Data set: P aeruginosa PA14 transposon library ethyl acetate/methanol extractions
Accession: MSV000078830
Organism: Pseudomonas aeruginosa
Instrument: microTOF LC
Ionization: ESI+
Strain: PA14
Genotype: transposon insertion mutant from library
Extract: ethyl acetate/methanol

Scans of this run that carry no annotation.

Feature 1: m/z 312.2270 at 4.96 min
w [<10%]: [160.072,176.066,184.075,186.087,198.089]
m [10-30%]: [172.076,175.063,188.071]
s [30-70%]: [159.069]
vs [>70%]: [312.232]

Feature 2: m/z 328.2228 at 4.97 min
m [10-30%]: [158.060,160.076,162.057,184.077,228.139]
s [30-70%]: [159.067,198.091]
vs [>70%]: [172.076,326.251,328.227]

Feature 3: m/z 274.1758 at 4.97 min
m [10-30%]: [100.060,147.069,172.069,173.079,176.063,189.073]
s [30-70%]: [159.071,188.070,272.203]
vs [>70%]: [175.064]

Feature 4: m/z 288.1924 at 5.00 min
w [<10%]: [146.059,147.067,174.055,176.062,202.086]
m [10-30%]: [186.055,188.070,286.181]
s [30-70%]: [175.062]
vs [>70%]: [288.195]

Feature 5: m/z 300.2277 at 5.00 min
w [<10%]: [147.068,160.071,175.064]
m [10-30%]: [173.082,185.085,186.087]
s [30-70%]: [172.075,184.078]
vs [>70%]: [159.066,298.217]

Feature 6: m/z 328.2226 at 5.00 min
w [<10%]: [160.070,174.080,186.090,199.091,216.102]
m [10-30%]: [159.066,173.081,328.227]
vs [>70%]: [172.075,326.246]

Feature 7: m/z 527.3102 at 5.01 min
w [<10%]: [120.039,203.049,303.109,322.154]
m [10-30%]: [187.061,382.259]
s [30-70%]: [211.130,357.186]
vs [>70%]: [381.259,527.316]

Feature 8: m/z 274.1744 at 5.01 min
m [10-30%]: [159.075,173.079,186.074,189.072,201.116]
s [30-70%]: [146.057,147.067,188.069,272.198]
vs [>70%]: [175.062]

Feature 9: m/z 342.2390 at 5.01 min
w [<10%]: [158.057,188.067,244.125,325.229]
m [10-30%]: [173.079,186.094,200.106,324.231]
s [30-70%]: [159.068]
vs [>70%]: [342.243]

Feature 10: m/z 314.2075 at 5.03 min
w [<10%]: [146.059,176.067]
m [10-30%]: [162.054,172.076,186.086,188.070,189.078]
s [30-70%]: [159.067,175.062]
vs [>70%]: [314.211]

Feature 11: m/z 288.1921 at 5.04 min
w [<10%]: [187.056,200.070]
m [10-30%]: [146.061,147.067,176.066,188.071]
s [30-70%]: [186.055,286.179]
vs [>70%]: [175.063,288.196]

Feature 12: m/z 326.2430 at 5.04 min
w [<10%]: [158.067,185.082,186.091,242.149]
m [10-30%]: [173.084,184.070,198.093,324.230]
s [30-70%]: [159.066]
vs [>70%]: [172.075]

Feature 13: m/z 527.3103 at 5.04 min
w [<10%]: [169.049,269.118,359.200,383.277]
m [10-30%]: [358.191,382.260]
s [30-70%]: [211.130,357.185,381.267]
vs [>70%]: [527.318]

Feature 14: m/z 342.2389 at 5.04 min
w [<10%]: [175.063,184.071,186.091,188.069,200.108]
m [10-30%]: [172.075,198.088,324.229]
s [30-70%]: [159.068]
vs [>70%]: [342.242]

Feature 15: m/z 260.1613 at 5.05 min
w [<10%]: [130.063,147.066,159.072,161.044,176.074]
m [10-30%]: [146.059,186.051,188.068]
s [30-70%]: [175.062]
vs [>70%]: [260.163]

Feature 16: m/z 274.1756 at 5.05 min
m [10-30%]: [146.057,159.065,172.073,173.072,176.063,186.067,214.129]
s [30-70%]: [188.069]
vs [>70%]: [175.065,272.202]

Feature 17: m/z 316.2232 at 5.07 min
w [<10%]: [173.079,174.054,188.071]
m [10-30%]: [162.054,172.076,175.062,186.089]
s [30-70%]: [159.067,314.212]
vs [>70%]: [316.228]

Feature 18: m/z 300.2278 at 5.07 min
w [<10%]: [160.071,172.071,175.060,184.075,200.069,228.137,298.219,298.345]
m [10-30%]: [159.067]
vs [>70%]: [300.232]

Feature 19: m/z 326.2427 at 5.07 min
w [<10%]: [160.073,173.081,184.070,185.087,198.094,200.108,324.234]
m [10-30%]: [159.067]
s [30-70%]: [172.073]
vs [>70%]: [326.247]

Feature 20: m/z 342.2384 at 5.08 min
m [10-30%]: [188.071,340.224]
s [30-70%]: [172.071,173.081,186.083,198.089,200.108,228.141]
vs [>70%]: [159.067,324.231]

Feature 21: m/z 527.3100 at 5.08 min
w [<10%]: [245.106,299.116,355.201]
m [10-30%]: [263.043,358.193,382.256]
s [30-70%]: [211.129,357.188,381.257]
vs [>70%]: [527.315]

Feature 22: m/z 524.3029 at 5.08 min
m [10-30%]: [71.047,111.119,154.123,171.132,347.138,358.186,380.938]
s [30-70%]: [211.128]
vs [>70%]: [357.186,381.264]

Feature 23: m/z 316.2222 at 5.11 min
w [<10%]: [147.065,176.066]
m [10-30%]: [146.057,159.067,174.054,189.075]
s [30-70%]: [175.062,188.071,316.227]
vs [>70%]: [314.211]

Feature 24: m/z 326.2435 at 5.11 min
w [<10%]: [173.082,175.060,184.078,186.093,198.087,199.093,324.232]
m [10-30%]: [159.069,172.075]
vs [>70%]: [326.247]

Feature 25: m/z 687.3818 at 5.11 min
m [10-30%]: [307.162,316.114,396.279,517.250,684.443]
s [30-70%]: [211.130,503.239,541.330]
vs [>70%]: [315.105,395.273]

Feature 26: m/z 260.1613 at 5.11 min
w [<10%]: [146.089,161.020,176.064,184.109,198.090,258.139]
m [10-30%]: [147.067,186.051]
s [30-70%]: [175.063]
vs [>70%]: [260.165]

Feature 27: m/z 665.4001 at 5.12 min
m [10-30%]: [147.068,153.055,168.144,239.091,257.109]
s [30-70%]: [149.132,185.153]
vs [>70%]: [153.128,167.143,171.137]

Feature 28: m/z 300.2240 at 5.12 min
m [10-30%]: [167.003,186.061,295.084]
s [30-70%]: [175.064,246.075,298.358]
vs [>70%]: [159.066,172.072,188.067,298.214]

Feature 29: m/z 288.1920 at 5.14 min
w [<10%]: [146.059,189.076,202.082]
m [10-30%]: [159.068,176.065,187.055]
s [30-70%]: [188.070]
vs [>70%]: [175.063,186.054,286.181]

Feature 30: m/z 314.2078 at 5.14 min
w [<10%]: [146.061,172.072,174.053,203.103]
m [10-30%]: [175.061,188.070,227.095,245.105,296.338]
vs [>70%]: [314.211]
